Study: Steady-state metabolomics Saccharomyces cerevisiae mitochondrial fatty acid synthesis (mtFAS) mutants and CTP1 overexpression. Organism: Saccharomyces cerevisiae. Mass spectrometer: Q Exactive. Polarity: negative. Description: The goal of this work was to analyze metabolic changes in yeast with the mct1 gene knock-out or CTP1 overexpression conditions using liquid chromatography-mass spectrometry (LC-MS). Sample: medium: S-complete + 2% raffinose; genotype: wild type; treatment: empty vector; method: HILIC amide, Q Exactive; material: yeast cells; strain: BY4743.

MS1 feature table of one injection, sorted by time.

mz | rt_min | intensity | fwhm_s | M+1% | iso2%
133.014 | 10.62 | 6.2e6 | 1 | - | -
377.085 | 10.62 | 5.3e6 | 2 | 10 | 32
136.892 | 10.62 | 3.6e6 | 1 | - | -
194.906 | 10.62 | 3.5e6 | 1 | - | -
134.895 | 10.67 | 5.4e6 | 1 | - | -
115.921 | 10.67 | 4.3e6 | 1 | - | -
194.906 | 10.67 | 3.1e6 | 1 | - | -
133.014 | 10.68 | 1.9e7 | 1 | - | -
115.004 | 10.68 | 6.2e6 | 1 | - | -
117.020 | 10.70 | 3.0e6 | 3 | - | -
245.971 | 10.71 | 4.6e6 | 2 | - | -
195.051 | 10.71 | 3.8e6 | 4 | - | -
454.193 | 10.71 | 1.5e7 | 2 | 22 | -
441.034 | 10.71 | 1.1e7 | 1 | 25 | -
467.117 | 10.71 | 1.0e7 | 1 | 15 | -
472.149 | 10.71 | 6.0e6 | 3 | 19 | -
249.055 | 10.71 | 4.9e6 | 4 | 15 | 6
231.098 | 10.71 | 4.0e6 | 1 | 11 | -
263.070 | 10.71 | 3.1e6 | 2 | 18 | -
109.041 | 10.72 | 6.9e6 | 1 | - | -
83.025 | 10.72 | 3.9e6 | 2 | - | -
697.147 | 10.75 | 2.8e6 | 7 | 22 | -
109.041 | 10.75 | 9.3e6 | 3 | - | -
168.028 | 10.75 | 3.0e6 | 21 | - | -
183.971 | 10.77 | 1.2e7 | 3 | - | -
245.971 | 10.77 | 4.5e6 | 2 | - | -
100.934 | 10.77 | 3.3e6 | 2 | - | -
165.960 | 10.77 | 3.2e6 | 2 | - | -
441.034 | 10.77 | 1.1e7 | 1 | 22 | -
382.100 | 10.77 | 7.5e6 | 2 | 13 | -
146.041 | 10.77 | 5.2e6 | 4 | - | -
109.041 | 10.79 | 7.8e6 | 2 | - | -
130.041 | 10.79 | 6.1e6 | 3 | - | -
129.039 | 10.81 | 1.4e7 | 6 | - | -
130.041 | 10.82 | 8.6e6 | 2 | - | -
109.041 | 10.82 | 7.9e6 | 1 | - | -
148.052 | 10.82 | 4.5e6 | 1 | 10 | -
134.036 | 10.85 | 4.8e6 | 6 | - | -
146.041 | 10.86 | 7.6e6 | 3 | - | -
487.178 | 10.86 | 7.0e6 | 5 | 23 | 6
245.971 | 10.86 | 3.9e6 | 4 | - | -
117.020 | 10.87 | 4.0e6 | 2 | - | -
144.030 | 10.87 | 3.4e6 | 2 | - | -
162.041 | 10.87 | 3.2e6 | 2 | - | -
146.065 | 10.87 | 2.8e6 | 1 | - | -
130.041 | 10.87 | 5.5e6 | 2 | - | -
146.040 | 10.88 | 7.2e6 | 4 | - | -
115.921 | 10.88 | 5.1e6 | 1 | - | -
146.041 | 10.89 | 1.0e7 | 6 | - | -
114.056 | 10.89 | 5.1e6 | 4 | - | -
107.037 | 10.89 | 4.6e6 | 6 | - | -
144.030 | 10.89 | 3.9e6 | 2 | - | -
127.052 | 10.90 | 1.3e7 | 5 | - | -
186.041 | 10.90 | 6.0e6 | 1 | - | -
204.051 | 10.90 | 3.4e6 | 2 | - | -
109.041 | 10.91 | 7.8e6 | 5 | - | -
130.041 | 10.91 | 5.5e6 | 1 | - | -
85.004 | 10.91 | 2.9e6 | 9 | - | -
315.081 | 10.92 | 1.1e7 | 23 | - | -
665.121 | 10.92 | 5.3e6 | 12 | - | -
83.025 | 10.94 | 3.5e6 | 2 | - | -
127.052 | 10.94 | 1.7e7 | 2 | - | -
146.041 | 10.95 | 1.3e7 | 6 | - | -
146.065 | 10.95 | 4.1e6 | 4 | - | -
128.031 | 10.95 | 3.3e6 | 6 | - | -
101.025 | 10.95 | 4.2e6 | 8 | - | -
131.037 | 10.96 | 4.5e6 | 3 | - | -
130.042 | 10.96 | 4.8e6 | 2 | 10 | -
146.066 | 10.96 | 3.8e6 | 1 | - | -
127.052 | 10.98 | 1.9e7 | 2 | 6 | -
144.030 | 10.98 | 4.7e6 | 1 | - | -
331.055 | 10.99 | 4.9e6 | 20 | - | -
82.030 | 10.99 | 3.8e6 | 4 | - | -
107.025 | 10.99 | 3.4e6 | 4 | - | -
186.041 | 11.00 | 8.5e6 | 1 | - | -
406.002 | 11.00 | 3.5e6 | 1 | - | -
382.100 | 11.00 | 1.4e7 | 7 | - | -
186.077 | 11.00 | 7.7e6 | 2 | - | -
304.013 | 11.00 | 4.4e6 | 1 | - | -
204.051 | 11.00 | 4.1e6 | 2 | - | -
245.971 | 11.00 | 3.7e6 | 2 | - | -
315.068 | 11.00 | 3.7e6 | 16 | - | -
125.036 | 11.00 | 3.5e6 | 10 | - | -
129.020 | 11.00 | 3.3e6 | 13 | - | -
185.057 | 11.00 | 3.3e6 | 2 | - | -
165.960 | 11.00 | 3.1e6 | 2 | - | -
142.088 | 11.00 | 3.0e6 | 2 | - | -
349.019 | 11.01 | 4.3e6 | 11 | - | -
696.144 | 11.01 | 1.1e7 | 7 | 29 | -
98.025 | 11.02 | 6.0e6 | 12 | - | -
331.046 | 11.02 | 2.9e6 | 18 | - | -
113.036 | 11.02 | 3.5e6 | 2 | - | -
109.041 | 11.03 | 8.8e6 | 6 | - | -
83.025 | 11.03 | 4.6e6 | 2 | - | -
134.047 | 11.03 | 3.2e6 | 10 | - | -
107.037 | 11.03 | 3.0e6 | 2 | - | -
146.041 | 11.04 | 1.3e7 | 3 | - | -
148.050 | 11.04 | 9.1e6 | 13 | - | -
101.025 | 11.04 | 6.9e6 | 12 | - | -
162.041 | 11.04 | 4.9e6 | 1 | - | -
